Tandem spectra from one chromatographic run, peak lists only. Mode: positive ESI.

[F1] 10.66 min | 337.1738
84.0833	3,
85.0678	2,
96.0462	3,
130.0891	2,
139.0387	2,
144.0605	2,
154.0226	2,
162.0519	3,
162.0592	4,
162.0986	2,
163.0451	2,
192.1097	3,
211.0429	5,
222.0825	3,
238.1072	36,
293.1916	2,
301.0763	3,
337.1763	100

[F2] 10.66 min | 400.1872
70.0696	15,
96.0475	8,
116.0668	8,
130.0872	10,
136.0388	18,
136.0802	10,
187.0669	8,
207.1117	88,
229.1534	12,
243.1736	8,
244.0903	8,
253.1108	9,
253.1245	14,
259.1441	10,
338.1660	9,
382.0931	8,
382.1566	24,
400.1856	100

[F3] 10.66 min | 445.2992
72.0848	26,
86.0979	79,
178.0615	19,
199.1789	100,
201.1335	15,
207.0325	15,
207.1097	15,
219.1328	58,
223.1511	16,
227.1698	37,
240.0958	22,
252.1111	17,
263.1385	23,
271.1703	23,
341.0208	20,
353.1802	27,
389.1113	21,
435.2323	30

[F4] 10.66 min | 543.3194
86.0980	95,
116.0732	30,
169.0653	25,
171.0783	47,
173.1279	55,
196.0660	37,
201.1285	63,
213.0806	29,
230.1095	49,
261.1529	41,
314.2021	37,
367.2254	27,
368.2176	32,
368.2416	67,
395.2285	31,
396.2065	25,
396.2484	100,
525.2037	29

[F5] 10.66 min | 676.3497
238.1046	13,
293.1462	2,
335.1521	2,
336.1158	4,
337.1268	2,
337.1724	100,
362.1449	3,
362.1706	3,
658.2399	2,
676.3425	6

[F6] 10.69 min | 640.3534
116.0686	45,
136.0775	4,
137.0588	11,
188.1242	31,
197.1250	43,
247.0591	5,
257.1205	10,
282.0734	43,
283.0912	56,
301.1217	17,
301.2144	92,
340.1863	100,
362.1552	33,
362.1803	18,
410.0733	6,
550.1494	22

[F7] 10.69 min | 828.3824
227.1092	12,
229.1348	16,
243.1516	29,
252.1493	10,
340.1948	38,
354.1597	12,
354.1790	19,
452.2455	17,
469.2352	58,
489.1169	14,
489.1534	14,
489.2096	36,
489.2447	93,
489.2755	55,
696.2850	22,
713.3349	77,
810.3441	18,
828.3900	100

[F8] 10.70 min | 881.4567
86.0979	3,
227.1832	3,
241.0721	2,
261.1371	18,
340.1765	8,
367.2361	30,
395.2322	26,
542.2177	11,
542.2385	9,
542.2751	100,
542.3181	6,
881.4589	4

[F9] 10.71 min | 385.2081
70.0676	58,
72.0837	100,
84.0471	97,
86.0991	42,
116.0692	76,
129.0655	81,
143.1194	29,
146.1161	61,
171.1097	58,
183.1095	60,
197.1241	39,
211.1149	37,
215.1344	28,
240.0981	61,
270.1684	58,
294.1480	28,
367.1649	36,
385.2107	77

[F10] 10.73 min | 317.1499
86.0983	31,
129.0632	15,
132.0764	13,
134.0674	19,
139.0956	21,
149.0886	16,
157.0794	27,
162.1026	19,
163.1024	36,
167.0822	100,
203.0766	12,
204.1231	36,
216.1040	16,
253.0811	14,
253.1575	17,
253.1642	24,
299.1442	19,
299.1542	19

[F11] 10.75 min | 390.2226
69.0718	2,
72.0467	13,
86.0975	35,
118.0486	23,
144.0984	3,
145.0591	4,
185.1222	3,
186.0972	5,
186.1092	4,
212.0891	4,
226.0668	4,
231.1319	100,
245.1871	5,
259.1290	9,
269.0019	3,
286.1403	2,
293.1342	2,
357.0683	9

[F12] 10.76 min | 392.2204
86.0967	41,
136.0735	11,
149.0232	67,
150.0246	32,
150.0368	19,
169.1329	22,
180.1026	100,
197.1224	14,
197.1348	11,
215.1394	69,
233.1354	58,
244.1027	11,
253.1015	9,
261.1227	40,
279.1344	66,
286.0794	18,
328.2339	42,
374.1515	11

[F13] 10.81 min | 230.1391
53.0421	2,
71.0512	58,
81.0354	3,
86.0978	31,
99.0455	100,
132.1031	8,
166.1208	3,
184.1309	2

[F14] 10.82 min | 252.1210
107.0886	2,
128.0550	2,
135.0929	2,
138.0517	2,
138.1104	5,
139.0372	38,
164.1125	3,
206.1103	4,
208.1145	3,
234.1055	3,
234.1148	5,
252.1206	100

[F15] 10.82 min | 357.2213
55.0578	15,
70.0669	38,
72.0829	100,
73.0828	15,
73.0895	13,
84.0462	12,
116.0696	65,
117.0761	14,
131.0524	12,
142.0807	16,
152.0740	16,
197.1248	14,
211.1015	13,
216.1407	22,
228.0164	13,
311.1523	29,
339.1370	20,
339.1837	12

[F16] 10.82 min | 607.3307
235.1478	3,
281.1454	12,
363.1596	3,
378.1475	7,
378.2020	100,
589.1439	2,
589.1787	4,
607.3284	7

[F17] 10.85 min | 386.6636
70.0671	9,
86.0976	5,
120.0460	4,
120.0806	12,
136.0056	5,
144.1021	8,
159.0118	5,
190.0557	6,
201.1398	5,
245.1338	12,
256.0655	4,
264.1017	63,
281.0687	6,
283.0756	100,
284.0753	24,
299.0493	13,
300.0466	13,
301.0795	7

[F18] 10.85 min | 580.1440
213.1178	9,
244.0459	8,
245.1186	16,
268.0847	28,
290.1100	14,
299.0511	41,
300.0144	10,
300.0521	45,
335.0263	78,
335.0995	9,
336.0301	100,
351.1432	8,
534.1973	16,
534.2188	10,
544.2175	9,
562.1750	16,
562.2078	17,
562.2275	14

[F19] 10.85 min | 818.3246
211.0635	3,
242.0110	2,
283.0744	57,
284.0789	27,
301.0939	3,
329.0807	100,
330.0834	50,
447.1142	2,
475.2540	6,
484.1802	3,
527.1633	3,
527.1918	14,
528.1991	29,
573.2010	17,
574.1996	36,
743.4078	4,
800.2477	4,
801.4179	2

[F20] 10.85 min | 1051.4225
283.0733	16,
301.0811	2,
319.0520	28,
527.1641	4,
527.1940	22,
563.1073	3,
563.1707	100,
807.2572	3,
807.3026	8,
1051.4097	3

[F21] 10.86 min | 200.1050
68.0520	3,
77.0364	19,
82.0675	2,
84.0825	8,
91.0516	11,
98.0935	4,
127.0520	16,
128.0609	16,
129.0578	8,
154.0622	2,
154.0789	14,
154.1569	17,
156.0792	23,
157.0908	14,
158.0953	2,
200.1036	100

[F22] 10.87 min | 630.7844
70.0660	3,
120.0814	3,
172.1064	3,
184.1112	2,
201.1390	3,
218.0556	3,
219.0746	3,
227.1235	2,
245.1302	12,
246.1293	4,
264.1018	100,
264.1334	4,
283.0761	66,
284.0654	3,
284.0810	12,
386.1519	6,
386.1661	5,
386.6710	12

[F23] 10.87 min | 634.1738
173.1192	21,
201.1152	19,
211.9858	6,
245.1272	8,
298.0417	14,
299.0473	40,
300.0552	18,
301.0339	6,
314.0235	6,
332.0508	6,
344.0444	100,
345.0523	20,
390.0501	27,
390.1721	7,
451.0982	12,
542.1529	78,
588.1578	19,
588.1796	8

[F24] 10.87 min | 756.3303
154.0573	2,
224.0988	4,
267.1107	7,
268.0867	55,
286.0913	5,
381.0869	2,
382.1886	7,
383.1813	3,
396.1392	2,
397.2250	3,
412.1663	3,
413.1554	3,
512.1013	10,
512.2043	100,
581.3471	5,
659.3906	3,
738.2105	6,
756.3255	4

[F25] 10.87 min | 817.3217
283.0741	53,
301.0789	5,
329.0802	100,
527.1901	35,
573.1951	19,
573.2197	8

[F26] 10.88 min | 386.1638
70.0669	12,
120.0804	8,
136.0090	7,
142.0416	7,
144.1018	27,
159.0127	6,
217.1340	6,
218.0735	7,
245.1301	14,
264.1023	67,
271.0522	11,
281.0620	6,
283.0748	100,
284.0755	7,
299.0475	91,
301.0620	8,
317.0674	6,
345.0542	14

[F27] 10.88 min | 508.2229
70.0676	2,
120.0817	3,
142.0405	3,
154.0753	2,
172.1120	2,
201.1374	3,
217.1401	2,
245.1255	14,
263.2608	3,
263.2996	2,
264.1012	100,
283.0767	77,
301.0834	3,
490.2361	2

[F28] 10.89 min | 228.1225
56.0518	12,
68.0493	25,
72.9389	4,
78.0403	4,
81.0668	6,
84.0471	26,
108.0782	7,
126.0900	56,
154.0846	100,
168.1416	17,
172.0760	3

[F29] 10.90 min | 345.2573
72.0830	13,
73.0864	3,
86.0988	22,
87.1014	12,
91.0566	7,
166.9910	4,
185.1634	11,
186.1673	19,
213.1680	3,
214.1646	6,
216.0401	3,
245.1878	3,
246.1934	2,
271.0548	7,
298.0950	3,
299.0490	100,
301.0673	6,
317.0542	4

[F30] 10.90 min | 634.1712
173.1202	20,
201.1161	17,
226.0060	9,
299.0512	45,
300.0564	14,
312.0128	7,
314.0420	21,
317.0541	10,
332.0385	16,
344.0425	100,
345.0525	24,
389.1794	8,
390.0546	29,
451.0881	12,
451.1111	13,
542.1245	10,
542.1537	50,
588.1782	21

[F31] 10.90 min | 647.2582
70.0666	4,
155.0704	35,
160.0513	7,
167.0696	15,
175.0748	33,
201.0533	22,
213.1257	6,
214.1295	4,
219.0650	100,
231.0645	28,
241.0938	5,
245.1278	77,
269.0899	4,
301.1050	12,
335.0911	4,
385.1256	40,
403.1316	27,
403.1555	9

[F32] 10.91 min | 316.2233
86.0975	100,
132.1010	4,
157.1320	77,
185.1261	16,
198.0957	3,
245.1827	9,
298.1387	4

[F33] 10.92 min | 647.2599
155.0704	26,
160.0527	12,
167.0690	15,
175.0741	42,
201.0541	25,
209.0910	6,
213.1210	8,
217.1371	7,
219.0647	100,
231.0640	33,
245.1294	79,
273.1253	16,
274.1357	7,
301.1078	14,
385.1265	37,
403.1303	13,
403.1558	9,
609.2476	9

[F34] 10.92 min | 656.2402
186.0201	4,
188.0335	3,
188.0400	4,
219.0458	3,
247.0367	10,
265.0508	4,
339.0896	5,
339.1050	2,
350.1223	4,
368.1276	8,
394.1046	53,
412.1182	100,
430.1290	5,
638.2868	2,
656.2407	44

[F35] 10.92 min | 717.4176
72.0805	3,
86.0972	9,
181.0932	3,
185.1639	55,
213.1592	53,
243.1249	4,
245.1816	8,
254.0064	5,
332.0536	8,
343.1198	5,
343.2401	5,
344.2539	100,
355.1020	4,
373.2461	6,
383.0882	36,
419.1382	9,
508.1347	5,
543.2075	3

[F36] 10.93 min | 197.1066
70.0628	3,
107.0829	2,
115.0566	14,
127.0500	3,
127.0590	8,
128.0457	2,
128.0622	7,
140.0448	8,
154.0658	52,
155.0672	5,
155.0801	4,
169.1282	5,
181.0763	39,
182.0825	100,
197.1044	74

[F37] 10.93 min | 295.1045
70.0716	7,
93.0334	3,
94.0640	3,
121.0673	5,
136.0735	4,
148.0480	6,
153.0514	15,
175.0948	9,
181.0931	9,
192.1319	7,
205.0777	7,
207.0319	11,
207.0631	7,
219.0884	7,
235.0894	15,
249.1554	16,
253.0948	5,
295.1015	100

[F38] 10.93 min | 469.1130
141.9924	7,
153.9962	13,
163.0850	9,
191.0812	15,
209.0875	7,
235.0225	11,
237.0304	20,
243.1288	11,
265.0265	49,
280.0376	8,
281.0080	11,
281.0245	34,
382.0939	7,
384.0927	28,
410.0762	12,
423.2102	8,
428.0866	100,
451.2087	7

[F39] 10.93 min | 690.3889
86.0983	16,
157.1332	77,
158.1360	29,
166.0872	13,
181.0969	14,
185.1293	100,
186.1325	37,
209.0838	26,
244.1320	14,
245.1889	11,
316.2264	70,
317.1506	11,
317.2224	47,
317.2410	12,
374.1761	15,
375.1719	12,
396.1507	18,
690.3785	26

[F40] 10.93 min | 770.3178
231.0739	5,
249.0850	11,
250.0904	4,
395.8844	2,
396.1534	100,
397.1565	100,
770.3072	33

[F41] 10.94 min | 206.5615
56.9639	33,
65.9672	25,
67.9826	36,
70.0659	100,
71.9552	28,
77.0374	42,
91.0580	46,
93.9994	14,
121.9925	58,
136.0833	22,
147.0084	12,
147.0854	12,
158.0243	18,
160.0675	18,
188.0394	39,
189.0341	20,
190.0202	26,
204.0351	41

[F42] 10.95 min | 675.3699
86.0972	15,
120.0822	7,
132.1014	16,
143.1171	69,
166.0865	17,
171.1119	81,
181.0936	6,
181.1027	3,
209.0900	12,
213.1260	4,
284.1956	13,
301.2366	3,
302.1142	6,
302.2070	100,
374.1654	13,
374.1831	14,
396.1766	8,
675.3630	28

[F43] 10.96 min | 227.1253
67.9834	14,
70.0667	36,
79.0533	6,
84.0465	11,
91.0533	33,
97.0769	27,
121.9947	27,
167.0772	7,
181.0738	23,
181.0883	14,
184.0966	9,
188.0304	14,
188.0395	12,
194.9951	14,
204.0291	15,
209.1416	15,
219.0476	20,
227.1227	100

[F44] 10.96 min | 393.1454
70.0666	33,
84.0476	18,
120.0808	100,
136.0737	36,
137.0796	19,
166.0829	23,
167.0701	17,
181.0914	41,
186.0194	23,
188.0378	36,
209.0885	27,
247.0379	86,
261.0101	19,
265.0510	23,
339.0923	25,
368.1239	49,
375.1482	23,
393.1497	80

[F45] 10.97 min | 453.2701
70.0679	23,
72.0848	4,
116.0671	8,
144.1004	11,
173.0968	6,
188.0428	12,
213.1225	100,
247.0305	5,
257.0881	9,
278.2340	5,
339.0978	7,
365.1484	6,
368.1336	5,
389.1403	5,
394.1199	16,
412.1103	24,
412.1427	7,
413.1063	5

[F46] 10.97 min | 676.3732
132.1006	27,
143.1145	74,
166.0851	47,
171.1140	69,
209.0896	23,
262.1288	29,
302.2012	24,
302.2169	65,
303.2063	100,
374.1624	20,
375.1509	31,
396.1667	40,
419.1837	18,
541.1505	21,
569.2337	22,
586.3201	22,
654.2432	23,
658.2761	46

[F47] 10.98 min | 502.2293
70.0666	16,
84.0459	26,
116.0724	38,
120.0806	100,
129.0646	30,
195.0740	12,
212.0949	7,
212.1064	14,
222.0882	8,
223.0720	7,
240.0993	76,
263.1378	74,
359.1663	19,
359.1879	9,
385.1693	10,
387.1679	86,
484.2784	11,
502.2348	62

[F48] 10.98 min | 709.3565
86.0978	9,
120.0828	5,
143.1163	5,
144.1027	3,
166.0843	25,
171.1123	10,
177.1039	2,
213.1202	2,
223.1061	22,
257.1936	4,
291.1754	2,
336.1936	100,
366.2430	4,
374.1562	3,
374.1750	3,
396.1454	4,
709.3510	21

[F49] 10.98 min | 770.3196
231.0714	4,
232.0791	3,
249.0846	13,
250.0829	5,
283.0807	3,
396.1519	96,
397.1006	5,
397.1555	100,
397.2429	2,
752.3489	3

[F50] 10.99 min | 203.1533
55.9346	4,
65.0433	2,
72.9382	12,
131.0640	9,
131.0756	3,
132.0719	10,
132.0822	3,
133.0729	100,
145.0702	3,
158.0819	6,
173.1045	55,
175.1049	20,
185.1302	7,
203.1546	95

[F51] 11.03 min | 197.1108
70.0663	5,
77.0390	4,
91.0543	5,
98.0612	3,
105.0695	2,
107.0842	7,
127.0537	5,
128.0563	8,
133.1010	4,
140.0466	9,
154.0651	16,
155.0674	6,
167.0612	4,
169.0756	4,
179.1086	2,
181.0761	28,
182.0832	100,
197.1085	54

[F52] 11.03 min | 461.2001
70.0671	25,
116.0706	94,
120.0799	97,
209.0892	22,
215.1353	20,
222.0703	40,
224.0881	20,
237.0890	27,
237.0992	17,
263.1374	27,
265.0848	100,
281.0797	22,
282.0863	29,
291.0547	21,
291.0694	17,
297.1139	89,
323.0892	93,
341.1056	55

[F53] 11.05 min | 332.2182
60.0473	15,
85.0466	4,
86.0980	100,
125.1061	12,
128.1054	5,
132.1034	38,
155.1199	12,
169.0735	3,
171.0971	5,
172.0906	3,
173.1269	61,
182.0953	6,
183.1159	4,
201.1244	48,
219.1318	68,
296.2046	3,
314.1495	4,
332.2198	9

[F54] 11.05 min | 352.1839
70.0660	5,
140.0295	19,
144.0935	11,
152.0542	6,
157.0658	8,
186.1318	6,
193.0879	6,
194.0497	4,
195.0950	4,
200.0721	4,
239.0966	100,
240.0607	6,
266.1333	5,
270.1312	5,
288.1507	10,
306.1506	25,
334.1462	7,
352.1787	94

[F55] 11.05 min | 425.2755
70.0679	34,
72.0829	22,
86.0993	22,
116.0678	15,
134.0993	21,
169.1342	30,
178.0953	12,
183.1479	40,
192.1083	20,
195.0940	18,
197.1259	23,
211.1505	44,
215.1321	13,
282.2289	15,
312.1972	13,
379.1530	21,
407.1888	30,
425.2701	100

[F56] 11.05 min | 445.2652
72.0832	52,
84.0823	19,
86.0991	27,
147.0662	40,
170.0833	18,
187.1064	100,
207.0446	20,
215.1006	99,
231.1686	78,
234.0701	17,
268.1216	27,
270.0883	41,
285.1129	21,
313.1672	44,
341.0150	46,
399.2244	22,
427.1324	29,
427.2316	23

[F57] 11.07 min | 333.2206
86.0982	100,
91.0544	39,
120.0850	17,
130.0646	47,
132.1024	34,
142.0533	38,
142.0760	33,
147.0664	19,
159.0591	20,
160.0984	20,
174.1304	47,
176.0126	26,
186.0891	70,
202.1273	34,
220.1417	35,
259.1200	25,
277.1252	39,
333.2232	54

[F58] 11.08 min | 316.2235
86.0982	100,
93.0715	3,
132.1013	31,
157.1357	60,
185.1296	29,
199.0952	4,
203.1407	43,
211.1340	3,
246.0821	2,
270.1230	2,
270.1426	4,
271.0985	3,
298.1034	3,
298.2008	4

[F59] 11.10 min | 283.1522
95.0863	8,
137.0274	14,
151.0525	15,
154.0497	10,
157.0658	8,
163.1215	11,
193.0743	20,
207.0293	12,
207.0935	18,
208.0988	12,
211.0971	9,
223.0582	9,
247.1412	26,
265.1258	10,
266.1167	15,
267.1068	13,
268.1280	15,
283.1533	100

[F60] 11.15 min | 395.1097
89.0409	22,
97.0321	20,
98.9739	26,
117.0319	26,
136.9853	30,
144.1087	22,
145.0306	62,
149.0573	22,
177.0527	100,
194.9967	23,
229.1261	15,
233.0053	42,
236.1019	16,
247.0116	34,
250.1686	55,
285.0209	38,
285.0343	17,
307.0697	21

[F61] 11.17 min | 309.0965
55.0542	3,
71.0111	3,
77.0364	4,
89.0408	15,
117.0329	27,
134.0302	7,
141.0653	3,
145.0289	93,
149.0580	16,
166.0826	9,
168.0694	6,
177.0545	100,
221.1276	2,
234.0831	3,
246.0673	3,
263.1298	4,
291.0830	10,
309.0922	4

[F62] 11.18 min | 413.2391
70.0674	32,
72.0827	68,
84.0463	23,
86.0977	100,
144.0796	40,
183.1518	28,
197.1257	47,
211.1435	27,
231.1729	22,
238.0837	23,
254.1532	38,
282.1151	21,
298.1460	29,
305.0895	22,
338.2109	27,
342.2462	29,
385.1047	25,
395.1213	33

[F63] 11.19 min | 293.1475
77.0354	10,
91.0532	45,
120.0854	12,
138.0559	9,
149.0252	28,
152.0723	14,
173.0678	15,
189.0577	16,
196.0916	100,
229.0844	17,
233.0986	9,
234.1120	92,
236.1039	12,
242.0248	18,
247.0960	9,
247.1191	44,
275.0602	12,
275.1187	31

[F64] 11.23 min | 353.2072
86.1002	16,
91.0522	20,
122.0616	96,
138.0868	14,
147.0794	17,
150.1002	23,
161.0636	21,
178.0886	42,
221.1269	24,
252.1256	15,
263.0675	15,
289.1247	16,
289.1978	40,
307.1973	28,
335.1711	38,
335.1879	64,
335.2055	47,
353.2039	100

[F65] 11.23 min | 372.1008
73.0483	48,
74.0490	19,
120.0794	13,
249.0061	16,
249.9905	28,
250.9709	26,
251.9673	57,
263.0815	22,
266.0357	17,
267.0037	38,
267.9912	36,
268.0049	100,
281.0518	14,
281.0885	17,
282.0489	66,
326.1051	23,
354.1355	23,
356.0692	47

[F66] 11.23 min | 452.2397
70.0682	9,
84.0772	8,
121.0613	7,
130.0849	19,
135.0680	12,
136.0776	11,
148.0726	17,
190.0648	10,
194.0801	100,
263.0904	7,
263.1316	8,
293.1449	38,
293.1661	12,
321.1316	7,
321.1519	7,
396.1328	6,
408.1931	8,
434.1228	15

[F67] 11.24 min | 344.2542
55.0577	6,
56.0549	3,
69.0714	8,
72.0830	41,
86.0980	100,
95.0507	3,
132.1026	6,
157.1688	2,
184.1540	3,
185.1648	89,
213.1589	27,
231.1707	22,
326.1306	2

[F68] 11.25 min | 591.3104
70.0649	7,
120.0792	11,
216.0979	5,
217.1346	9,
226.0858	3,
245.1307	5,
283.1334	6,
317.1106	4,
332.1721	11,
333.1422	5,
430.1551	3,
443.1954	7,
460.2252	15,
476.1693	4,
476.2060	5,
476.2701	4,
573.2209	7,
591.3087	100

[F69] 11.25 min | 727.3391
70.0678	3,
126.0510	2,
240.1036	7,
263.1394	25,
307.1195	2,
307.1810	4,
337.1455	2,
351.1272	6,
359.0319	2,
360.1921	100,
368.1616	13,
465.1988	9,
465.2284	4,
488.2725	6,
612.2718	5,
709.3004	20,
727.3365	10

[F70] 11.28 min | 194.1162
51.0240	5,
56.9705	26,
58.0708	14,
77.0392	28,
103.0565	9,
107.0496	82,
120.0802	5,
123.0709	5,
135.0412	100,
194.1136	32

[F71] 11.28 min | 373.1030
115.0544	12,
122.0363	9,
137.0585	60,
160.0523	54,
173.0580	15,
175.0745	100,
201.0527	62,
219.0626	68,
231.0655	19,
252.9678	9,
262.0616	9,
268.9960	13,
271.0981	11,
277.0869	10,
283.1007	8,
293.0779	11,
337.1105	11,
355.1216	8

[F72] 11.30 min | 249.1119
115.0547	100,
116.0627	32,
127.0538	43,
128.0618	91,
129.0703	64,
131.0852	33,
141.0697	81,
142.0771	24,
144.0571	45,
157.0637	29,
159.0798	54,
161.0594	26,
170.0718	22,
171.0415	27,
173.0591	20,
187.0761	24,
204.0786	36,
249.1094	55

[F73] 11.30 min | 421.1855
138.1009	8,
157.0633	8,
159.0825	8,
170.0738	14,
187.0707	9,
189.0927	16,
204.0754	11,
205.0820	15,
218.0878	10,
230.1035	14,
233.0845	14,
249.1119	100,
262.0591	9,
262.1185	9,
324.1666	16,
333.0894	12,
345.1189	10,
403.1563	33

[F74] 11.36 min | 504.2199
70.0682	28,
71.0708	8,
84.0474	11,
120.0772	16,
144.0996	13,
167.0842	14,
173.1056	12,
232.1026	14,
242.0950	8,
263.1360	56,
264.1364	100,
269.1502	10,
293.1332	16,
338.1544	8,
361.1630	8,
374.1868	9,
389.1752	15,
486.2345	30

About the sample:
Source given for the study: vinegar
Instrument: Agilent 5977B,  TripleTOF5600
Sample: material: commercial vinegar
Dataset: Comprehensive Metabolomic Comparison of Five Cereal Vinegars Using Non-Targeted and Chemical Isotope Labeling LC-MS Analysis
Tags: GC-MS, LC-MS
